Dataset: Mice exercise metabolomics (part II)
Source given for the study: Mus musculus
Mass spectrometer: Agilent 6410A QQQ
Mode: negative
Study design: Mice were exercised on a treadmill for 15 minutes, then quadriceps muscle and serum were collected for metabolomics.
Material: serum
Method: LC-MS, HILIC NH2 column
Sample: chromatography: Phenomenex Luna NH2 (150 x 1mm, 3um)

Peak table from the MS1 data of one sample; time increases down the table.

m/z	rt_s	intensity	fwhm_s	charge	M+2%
235.185	1669	1.9e3	12	-	-
503.284	1669	8.2e2	12	-	-
338.903	1669	7.9e2	41	-	-
430.976	1669	7.6e2	18	-	-
327.022	1669	7.3e2	57	-	-
195.039	1669	7.3e2	4	-	-
230.993	1670	7.5e2	12	-	-
208.076	1671	1.5e3	27	-	-
177.045	1671	1.1e3	43	-	-
195.910	1671	8.5e2	58	-	-
259.926	1671	8.0e2	11	-	-
997.008	1671	7.8e2	8	-	-
293.177	1671	7.2e2	27	-	-
487.287	1672	1.4e3	39	-	-
314.913	1672	1.2e3	12	-	-
396.871	1673	1.3e3	81	1	-
439.114	1673	7.7e2	30	-	-
283.270	1674	2.3e3	38	-	-
285.104	1674	2.2e3	62	-	-
290.914	1674	9.0e2	21	-	-
234.929	1675	2.8e3	6	-	-
193.060	1675	1.1e3	7	-	-
417.077	1676	8.7e2	27	-	-
332.919	1677	1.1e3	43	-	-
501.269	1677	7.7e2	32	-	-
255.826	1678	1.4e3	14	-	-
487.282	1678	1.0e3	13	-	-
280.986	1678	9.0e2	12	-	-
272.885	1679	2.2e3	10	-	-
199.173	1679	1.4e3	8	-	-
325.021	1679	1.3e3	9	1	-
115.081	1679	1.2e3	59	-	-
366.896	1679	1.0e3	14	-	-
331.923	1679	8.2e2	29	-	-
156.948	1679	7.6e2	23	-	-
474.845	1681	7.6e2	23	-	-
195.816	1682	1.4e3	36	-	-
330.980	1682	1.2e3	26	-	-
209.069	1682	1.1e3	10	-	-
174.960	1683	1.5e3	33	-	-
